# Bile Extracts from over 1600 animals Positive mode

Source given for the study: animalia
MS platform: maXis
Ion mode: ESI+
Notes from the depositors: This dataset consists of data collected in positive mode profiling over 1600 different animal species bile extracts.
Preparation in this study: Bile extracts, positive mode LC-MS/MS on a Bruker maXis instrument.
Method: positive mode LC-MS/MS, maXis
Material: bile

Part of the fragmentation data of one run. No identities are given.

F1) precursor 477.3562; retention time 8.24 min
mass	INTENSITY %
125.0054	2.3
135.0050	3.9
150.1328	2.5
183.0979	3.0
202.9019	2.2
219.0877	2.3
477.3534	100.0

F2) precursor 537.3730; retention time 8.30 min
mass	INTENSITY %
126.1321	2.2
200.9552	3.8
211.2169	2.1
225.1061	20.2
226.1170	5.4
259.1558	2.5
264.2715	8.1
281.1315	9.1
283.2939	2.1
313.2722	5.2
365.2512	2.2
495.2354	6.0
495.2822	12.9
496.2846	5.4
535.3878	11.7
537.3764	100.0

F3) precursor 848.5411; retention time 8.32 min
mass	INTENSITY %
109.0948	4.9
135.0087	3.6
146.9810	76.4
147.9861	5.3
164.9985	4.9
173.1247	5.7
184.0763	11.7
249.1470	3.9
264.2317	3.8
276.2058	3.6
309.1494	3.6
336.9323	4.4
446.8934	3.6
465.2448	5.5
509.3127	4.8
509.3832	3.8
524.3032	4.8
575.5067	18.8
576.5045	5.9
577.4885	5.8
597.4802	53.3
598.4791	19.7
599.4373	3.7
599.4811	6.4
603.3450	4.1
721.3049	3.8
721.4798	75.1
722.4825	25.2
723.4476	11.6
723.4857	11.7
780.4102	7.9
780.5487	100.0
781.5540	57.3
782.4604	5.1
782.5520	15.4
846.5617	5.8

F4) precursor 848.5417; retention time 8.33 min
mass	INTENSITY %
146.9338	5.6
146.9810	100.0
164.9944	6.2
184.0693	21.7
226.9479	5.3
270.9747	4.1
413.2664	4.2
421.2362	4.3
441.2438	4.6
465.2382	5.7
502.3180	4.2
524.3250	5.3
575.5020	25.0
576.4376	4.4
576.4937	9.0
576.5323	5.3
577.5024	4.0
597.4868	63.0
598.4124	5.5
598.4885	28.1
711.5180	4.7
721.2244	4.6
721.3387	4.9
721.3807	4.9
721.4726	60.0
722.4890	23.9
723.5058	8.0
780.4215	10.3
780.5442	98.7
781.3237	4.5
781.4319	9.4
781.5530	44.4
782.4058	3.9
782.5459	11.2
783.5509	4.3
846.5677	5.7

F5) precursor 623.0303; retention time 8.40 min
mass	INTENSITY %
245.9348	6.0
269.9389	6.6
287.9210	5.3
288.9309	5.3
289.9409	7.3
290.9267	5.6
291.9451	7.4
309.9504	5.4
311.9532	5.7
329.9613	5.6
331.9543	15.4
333.9425	5.6
349.9656	10.7
351.9568	9.4
352.9609	5.7
353.9540	5.7
371.9574	8.0
373.9433	6.3
393.9689	31.4
413.9830	11.1
415.9684	14.2
416.9539	7.0
433.9835	5.9
455.9865	14.3
457.9937	7.9
475.9889	26.0
477.9936	34.9
539.8833	6.1
540.0066	85.5
541.0161	11.4
558.0162	28.3
602.0093	5.8
619.4608	5.7
620.4475	12.7
621.4387	23.4
623.0331	100.0

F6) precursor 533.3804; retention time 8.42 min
mass	INTENSITY %
135.0022	1.0
135.1139	0.8
153.0597	0.8
190.9285	1.1
200.9563	1.0
211.0905	2.6
225.1189	1.5
235.0196	0.8
239.2376	1.0
242.8278	0.9
249.0838	1.2
251.1195	0.7
267.1122	0.8
275.1219	1.0
463.3385	0.8
495.2974	0.8
503.3449	0.7
530.4630	0.7
531.3844	2.2
533.3783	100.0

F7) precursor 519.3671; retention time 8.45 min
mass	INTENSITY %
105.0707	3.7
134.9855	3.5
175.1429	4.1
184.0736	4.0
225.1103	100.0
226.1131	15.2
233.1146	6.3
235.1250	7.0
250.1689	2.8
261.1429	12.5
263.1168	4.1
306.9690	2.8
445.3672	3.3
517.2820	3.5
517.3865	27.4

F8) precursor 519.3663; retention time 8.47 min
mass	INTENSITY %
107.0847	4.3
111.0376	4.5
149.1311	4.3
181.0798	5.0
200.9384	4.2
211.0875	4.4
225.1103	100.0
226.0840	4.6
226.1164	14.0
233.1131	9.1
234.1918	5.0
235.1262	5.6
251.1236	5.1
259.2488	4.2
261.1472	15.6
263.1063	5.1
264.1771	4.1
265.1402	10.4
461.3781	6.2
500.3422	4.8
517.3267	16.3
517.3945	35.2

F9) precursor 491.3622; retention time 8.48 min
mass	INTENSITY %
105.0672	5.4
121.0840	5.3
158.9650	8.1
161.0929	5.1
173.1160	5.1
184.8961	6.8
189.0937	11.4
209.0942	5.6
329.2456	15.0
336.8039	6.8
349.2692	5.3
365.1426	5.7
421.2245	14.8
422.1888	5.7
423.3470	7.3
428.2978	5.9
489.2881	6.2
489.3372	7.5
489.3804	26.4
489.4225	8.1
489.5771	6.2
491.3689	100.0

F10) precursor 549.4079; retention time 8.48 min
mass	INTENSITY %
153.1412	3.7
167.0671	6.2
206.8970	4.0
225.1148	12.7
229.1406	3.3
235.1359	4.0
239.0895	3.9
250.1095	4.9
265.1315	6.3
265.1542	6.6
277.1361	5.8
509.3206	4.2
517.3520	3.8
517.3901	4.9
531.3965	3.4
546.4228	7.1
547.2436	5.0
547.3057	4.9
547.3955	34.9
549.4088	100.0

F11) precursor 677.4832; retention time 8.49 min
mass	INTENSITY %
124.0865	14.2
184.0502	15.4
184.0761	19.0
194.1017	12.1
196.1276	12.6
200.9406	17.1
211.0900	14.2
225.0840	16.1
245.1804	14.7
249.1511	14.2
259.1664	15.1
339.1147	18.2
347.2202	22.1
353.2415	14.2
357.2602	11.9
365.1230	23.9
366.1311	21.5
393.1950	16.8
395.2364	23.9
417.2251	40.8
418.2373	23.5
419.2422	27.2
461.3459	12.6
465.3309	12.5
533.3802	13.0
561.4275	12.1
617.4077	13.3
674.3047	13.3
674.4630	49.1
675.4799	100.0

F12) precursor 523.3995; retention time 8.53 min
mass	INTENSITY %
110.0206	4.3
127.1122	3.7
129.0573	4.5
167.1188	3.8
184.0738	6.4
184.8885	3.9
185.0528	4.7
236.1327	5.3
329.2394	4.8
457.2939	4.5
465.2263	4.3
520.3626	4.8
520.4057	6.5
521.2748	7.8
521.3766	85.0
523.3920	100.0

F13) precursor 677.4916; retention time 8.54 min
mass	INTENSITY %
155.0670	2.3
171.0677	2.2
184.0637	2.1
200.9530	7.1
209.1075	2.0
211.1388	2.0
226.9533	4.2
267.1588	2.4
317.1080	2.1
333.1982	3.0
334.1788	2.8
336.9095	2.5
339.1903	2.0
349.1523	2.0
352.1831	2.9
357.1769	2.1
365.1366	2.7
368.2033	2.2
369.1725	3.0
369.3374	3.1
379.3202	3.3
393.2029	2.4
418.2325	5.3
419.2064	2.5
419.2320	2.5
421.2441	4.4
515.3791	2.0
674.4585	3.6
675.4080	6.4
675.4812	20.0
677.4979	100.0

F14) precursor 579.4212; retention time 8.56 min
mass	INTENSITY %
107.0868	4.9
156.1054	3.7
157.1177	3.8
197.0733	4.3
197.9513	3.9
211.0939	12.2
216.9212	6.0
250.1301	3.8
267.1230	4.2
335.2450	4.6
369.3189	4.7
441.3536	4.1
576.3951	6.6
577.2959	8.3
577.3216	11.3
577.4142	58.3
579.4171	100.0

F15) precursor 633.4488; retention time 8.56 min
mass	INTENSITY %
111.0456	3.3
125.0045	4.7
145.1001	3.0
155.0587	8.5
209.0741	3.0
226.9500	13.8
233.0708	3.1
261.1445	6.7
264.2591	8.2
266.1024	3.5
282.2644	3.4
289.0845	3.0
294.8681	3.8
317.1775	4.1
323.1488	3.2
328.1448	2.9
331.2338	3.4
333.2013	5.6
347.1699	6.7
349.1631	9.4
349.1828	11.2
351.1514	4.3
351.2182	3.5
361.2002	5.1
421.2402	4.6
431.2955	3.3
479.3461	3.0
565.4227	3.2
577.4064	3.0
601.3878	3.5
602.3284	3.3
613.4119	4.1
630.4590	5.7
631.2791	3.1
631.4542	25.4
633.4417	100.0

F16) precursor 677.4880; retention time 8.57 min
mass	INTENSITY %
123.0699	13.6
184.0768	25.4
200.9525	99.7
216.9147	13.0
223.0990	11.6
225.1118	13.0
241.1171	12.5
249.0817	18.0
287.1462	12.6
318.1754	21.5
320.8503	13.1
323.1229	12.8
333.1714	13.6
336.9357	19.5
363.1423	11.3
365.1299	24.8
366.2336	11.8
391.2097	17.2
393.1889	13.9
393.2224	23.3
418.2227	19.2
419.2374	18.0
419.2874	12.3
491.3872	11.0
523.3604	12.3
585.5026	13.8
587.5505	13.4
609.4141	16.2
629.2841	13.9
636.4186	12.0
673.4940	13.3
674.4669	55.1
675.3795	23.9
675.4631	100.0

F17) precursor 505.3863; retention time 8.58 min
mass	INTENSITY %
137.0888	3.2
184.8590	3.3
220.0923	3.7
221.1128	5.1
235.1297	3.4
249.1415	3.6
250.1655	3.1
252.8794	6.1
367.1478	3.8
433.3835	3.1
503.3904	8.8
505.3849	100.0

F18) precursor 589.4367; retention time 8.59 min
mass	INTENSITY %
127.0305	3.6
149.1382	3.4
163.0851	3.7
165.0853	3.4
169.0917	3.4
184.8861	8.3
200.9518	4.0
207.1285	5.4
223.1353	4.7
226.1064	4.0
233.1156	5.5
235.1863	3.2
249.0715	4.0
249.1489	10.7
277.1248	5.0
277.1530	6.1
286.1342	3.4
305.1556	3.4
307.1546	10.2
307.1893	6.8
309.1686	4.0
313.2636	3.2
316.1612	3.4
331.2005	4.3
333.2022	28.9
334.2064	6.9
335.1800	4.4
337.1628	5.6
365.1223	3.8
395.3561	3.6
475.3593	5.4
531.3867	3.3
586.4841	3.9
587.4023	12.4
587.5453	7.3
589.4406	100.0

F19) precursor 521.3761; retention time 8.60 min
mass	INTENSITY %
135.0062	3.3
155.1447	2.7
158.9384	3.8
184.0740	3.3
184.8859	2.6
185.0766	2.6
186.0762	2.4
200.9610	4.0
223.1236	3.7
225.1079	12.4
235.1315	18.4
238.1139	5.1
262.1575	3.0
311.2855	2.4
353.2146	2.5
467.2480	2.5
477.2585	2.6
481.3619	2.4
519.4020	10.6
521.3823	100.0

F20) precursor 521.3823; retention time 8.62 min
mass	INTENSITY %
109.0646	4.2
160.0966	2.5
179.1077	2.4
184.0735	2.5
184.8904	2.5
223.1362	3.8
225.1134	27.0
226.0377	2.6
226.1159	6.7
233.1173	7.6
235.0833	3.6
235.1315	36.0
236.1235	4.6
237.1015	3.1
249.1059	2.5
262.1446	2.4
263.1474	2.7
265.0738	2.5
461.3655	3.3
518.3812	2.5
519.2509	2.7
519.3536	17.4
519.4130	11.5
521.3801	100.0

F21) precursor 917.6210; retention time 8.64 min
mass	INTENSITY %
146.9814	21.7
163.1136	9.4
219.1758	6.6
233.1125	7.2
259.1717	24.2
260.1718	6.1
267.1145	6.0
321.1446	13.0
415.1743	100.0
416.1728	18.9
421.2304	84.6
422.2342	17.9
471.2363	85.8
472.2403	33.0
517.3824	15.7
527.2006	6.6
527.2998	82.2
528.3062	29.9
563.2289	28.0
564.2183	6.1
581.2322	20.9
582.2480	6.4
583.3670	5.6
597.4888	7.9
598.4962	6.4
619.2913	17.2
620.2923	6.5
637.3086	15.0
675.3477	11.1
721.4738	20.6
722.4806	6.4
731.4207	11.1
732.4290	6.9
780.5508	27.6
781.5696	10.8
915.6094	7.7

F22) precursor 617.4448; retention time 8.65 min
mass	INTENSITY %
124.0815	5.6
127.1115	4.3
145.0988	3.9
203.1415	4.0
203.9683	6.1
215.1747	3.9
225.1129	4.5
233.1200	3.9
249.1537	3.7
261.1466	5.0
263.1254	4.1
290.1329	4.0
307.1252	3.8
317.2020	4.1
319.1994	4.0
331.1543	13.8
333.0613	3.8
333.1662	100.0
334.1662	19.9
335.1125	3.8
335.1831	11.0
353.1848	6.3
365.1927	4.0
395.2310	4.2
411.3705	5.9
421.2034	5.7
429.3923	4.0
435.2962	3.7
455.9965	3.7
539.9659	6.1
539.9963	7.9
549.4257	5.4
585.4318	5.2
615.4102	28.9
615.4457	29.1
617.4370	71.2

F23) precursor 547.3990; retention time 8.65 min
mass	INTENSITY %
115.0762	2.5
135.0070	2.4
176.0647	3.9
207.1339	3.6
209.1148	2.8
226.9497	4.3
249.1049	4.6
261.1310	3.0
265.1341	15.6
266.1230	3.5
266.1476	3.1
517.3310	3.9
517.4163	2.8
529.3470	2.4
531.4114	3.2
544.4491	2.8
545.4141	15.3
547.3972	100.0

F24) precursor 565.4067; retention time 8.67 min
mass	INTENSITY %
97.0533	1.4
101.0666	1.4
109.1002	1.3
111.0015	1.4
135.0028	1.7
147.1170	1.3
157.1068	1.2
158.9628	3.6
181.0735	1.3
197.1147	1.5
225.0713	2.6
225.1065	15.9
226.1123	1.5
226.9504	6.7
256.2678	1.5
265.1387	1.3
267.2037	1.3
279.1509	2.2
280.1666	2.4
281.1219	1.4
282.1337	1.5
305.1696	1.5
312.3134	1.7
341.3015	4.6
449.3524	1.2
531.3845	1.2
533.3716	2.8
562.3475	1.2
562.4021	2.6
563.3144	2.2
563.4349	15.7
565.4064	100.0

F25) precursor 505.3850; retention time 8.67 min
mass	INTENSITY %
219.0944	1.4
236.1424	1.5
249.1399	4.4
252.8649	1.8
265.2584	1.3
321.1545	1.4
343.2590	1.5
437.3636	2.0
467.3286	1.8
477.3629	1.4
503.3167	2.6
503.3908	3.0
505.3838	100.0

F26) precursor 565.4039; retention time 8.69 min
mass	INTENSITY %
119.0888	3.8
135.0078	4.7
158.9503	7.4
159.9679	4.5
175.1503	3.6
213.9771	3.5
223.1123	4.3
223.1308	3.8
225.1066	24.6
226.9531	21.9
262.2487	7.8
279.1568	12.0
280.1696	4.2
281.1317	18.1
281.2872	4.2
284.2928	17.0
301.2566	3.5
307.1445	3.9
311.2953	6.7
312.2269	3.6
341.3112	7.9
451.3020	3.7
489.4057	4.3
507.3645	4.4
562.4042	15.8
563.3887	35.3
563.4242	51.9
565.4081	100.0

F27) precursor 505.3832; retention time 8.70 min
mass	INTENSITY %
117.0750	2.2
177.1621	2.3
184.8845	3.3
193.0848	3.5
200.9535	2.1
221.1165	3.1
225.0987	2.9
225.1205	2.8
247.1266	2.4
249.1023	2.3
249.1403	5.4
250.1477	2.1
251.1250	2.3
252.8521	2.7
252.8782	2.3
283.2671	4.1
385.3880	2.1
474.4630	2.2
502.3971	2.9
503.3781	3.7
503.4158	6.9
505.3806	100.0

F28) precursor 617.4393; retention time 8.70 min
mass	INTENSITY %
111.1212	1.9
195.0658	2.4
207.1036	1.8
211.1351	2.3
221.0802	2.4
226.9487	2.0
251.0716	2.2
253.1958	3.0
265.1067	2.4
315.1464	3.8
317.1663	2.3
331.1476	13.3
332.1555	3.2
333.0769	2.7
333.1154	6.0
333.1659	69.2
334.1716	16.4
334.2165	3.9
335.1804	5.8
347.2196	2.6
349.1932	1.9
361.2080	2.3
366.1178	2.0
405.3385	1.8
441.2947	2.2
455.9974	2.1
478.0016	3.4
479.3746	2.1
503.3546	2.0
539.9425	2.0
539.9990	3.7
558.0187	2.0
600.4340	1.8
614.3834	2.0
615.4180	16.8
617.4329	100.0

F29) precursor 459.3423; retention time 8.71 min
mass	INTENSITY %
184.8879	11.1
233.0838	9.3
274.9079	4.5
345.2176	4.7
456.4663	9.6
457.2802	9.2
459.3390	100.0

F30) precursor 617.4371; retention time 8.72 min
mass	INTENSITY %
207.1057	1.9
209.1223	1.8
216.9074	2.1
226.9548	3.0
261.1258	1.5
263.1187	1.7
265.0869	2.0
266.1144	1.5
271.1651	1.5
307.1518	1.9
307.1877	1.8
317.1538	1.5
329.9621	1.5
331.1476	7.1
332.1470	2.1
333.0317	2.2
333.1644	40.6
333.2019	16.6
334.1263	2.7
334.1647	5.9
334.2120	1.7
335.1736	4.6
345.1905	1.7
361.1953	2.7
364.2043	1.4
393.3514	1.6
457.2655	1.4
539.9224	1.6
539.9737	2.4
540.0221	3.4
614.3811	1.7
614.4332	1.8
615.2872	1.5
615.3320	2.4
615.4229	19.9
617.4384	100.0
